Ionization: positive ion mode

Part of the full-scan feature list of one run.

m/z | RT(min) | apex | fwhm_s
419.269 | 13.18 | 9.0e0 | 5
156.990 | 13.19 | 1.3e1 | 6
140.957 | 13.20 | 1.9e1 | 3
284.906 | 13.20 | 1.1e1 | 3
271.107 | 13.21 | 1.7e1 | 5
245.225 | 13.21 | 1.0e1 | 6
101.510 | 13.22 | 1.3e1 | 7
126.976 | 13.22 | 8.1e0 | 4
270.103 | 13.23 | 3.2e1 | 3
291.613 | 13.23 | 1.9e1 | 7
636.101 | 13.23 | 1.0e1 | 5
873.536 | 13.23 | 1.0e1 | 3
715.199 | 13.23 | 8.1e0 | 4
505.263 | 13.23 | 5.5e1 | 4
965.545 | 13.23 | 3.5e1 | 6
418.245 | 13.23 | 2.3e1 | 5
489.168 | 13.23 | 1.7e1 | 6
537.198 | 13.24 | 4.8e1 | 16
540.193 | 13.24 | 2.4e1 | 4
224.993 | 13.24 | 9.1e0 | 5
145.956 | 13.25 | 2.3e1 | 15
492.292 | 13.25 | 1.7e1 | 4
101.074 | 13.25 | 1.5e1 | 13
575.417 | 13.25 | 1.2e1 | 7
144.991 | 13.25 | 9.1e0 | 5
1018.479 | 13.25 | 7.2e0 | 3
578.201 | 13.26 | 3.9e1 | 17
304.979 | 13.26 | 2.2e1 | 11
108.024 | 13.26 | 7.1e0 | 6
113.966 | 13.27 | 2.9e1 | 22
467.283 | 13.27 | 1.4e1 | 3
313.921 | 13.27 | 1.1e1 | 8
102.131 | 13.27 | 9.1e0 | 5
473.273 | 13.28 | 2.8e1 | 6
536.183 | 13.28 | 2.4e1 | 6
493.163 | 13.28 | 1.9e1 | 5
429.341 | 13.28 | 9.1e0 | 4
530.170 | 13.28 | 8.1e0 | 3
314.270 | 13.28 | 7.1e0 | 2
541.198 | 13.28 | 4.2e1 | 5
130.969 | 13.28 | 8.4e0 | 4
149.023 | 13.28 | 7.1e0 | 7
435.259 | 13.29 | 4.9e1 | 7
491.288 | 13.29 | 4.2e1 | 9
244.897 | 13.29 | 9.1e0 | 9
125.971 | 13.29 | 8.1e0 | 5
448.268 | 13.30 | 3.2e1 | 3
291.110 | 13.30 | 1.7e1 | 4
973.432 | 13.30 | 1.7e1 | 5
482.427 | 13.30 | 1.4e1 | 7
869.483 | 13.30 | 1.3e1 | 5
101.512 | 13.30 | 8.1e0 | 4
270.098 | 13.31 | 4.6e1 | 6
158.962 | 13.31 | 4.3e1 | 10
241.887 | 13.31 | 2.7e1 | 4
142.990 | 13.31 | 1.6e1 | 6
290.614 | 13.32 | 4.3e1 | 13
154.969 | 13.32 | 2.3e1 | 7
245.225 | 13.32 | 9.1e0 | 6
335.261 | 13.32 | 9.1e0 | 4
353.282 | 13.33 | 2.8e1 | 4
111.121 | 13.33 | 1.1e1 | 8
185.988 | 13.34 | 8.1e0 | 3
338.283 | 13.34 | 4.1e1 | 9
965.551 | 13.34 | 4.0e1 | 7
917.522 | 13.34 | 3.2e1 | 12
115.966 | 13.34 | 2.6e1 | 2
639.120 | 13.34 | 2.1e1 | 12
101.073 | 13.35 | 1.6e1 | 8
466.273 | 13.36 | 5.0e1 | 18
117.958 | 13.36 | 1.0e1 | 4
487.359 | 13.37 | 2.5e1 | 9
492.284 | 13.37 | 1.5e1 | 6
112.519 | 13.38 | 3.0e1 | 9
974.455 | 13.38 | 8.1e0 | 4
448.261 | 13.39 | 3.2e1 | 8
484.286 | 13.39 | 1.8e1 | 4
102.130 | 13.39 | 9.1e0 | 3
109.522 | 13.39 | 8.1e0 | 4
270.100 | 13.39 | 4.6e1 | 11
243.890 | 13.39 | 3.5e1 | 7
353.275 | 13.39 | 1.5e1 | 4
245.237 | 13.39 | 8.1e0 | 4
125.967 | 13.39 | 8.1e0 | 4
143.965 | 13.40 | 5.3e1 | 17
113.018 | 13.40 | 3.0e1 | 33
223.995 | 13.40 | 2.3e1 | 4
284.917 | 13.40 | 1.7e1 | 5
101.507 | 13.40 | 9.3e0 | 4
443.352 | 13.42 | 1.7e1 | 3
142.995 | 13.42 | 1.5e1 | 7
271.600 | 13.42 | 9.1e0 | 3
111.523 | 13.43 | 4.4e1 | 3
145.961 | 13.43 | 2.3e1 | 3
457.244 | 13.43 | 1.8e1 | 8
489.182 | 13.43 | 1.7e1 | 4
100.012 | 13.43 | 1.5e1 | 8
506.263 | 13.43 | 1.4e1 | 4
114.016 | 13.43 | 8.1e0 | 5
282.919 | 13.43 | 8.1e0 | 4
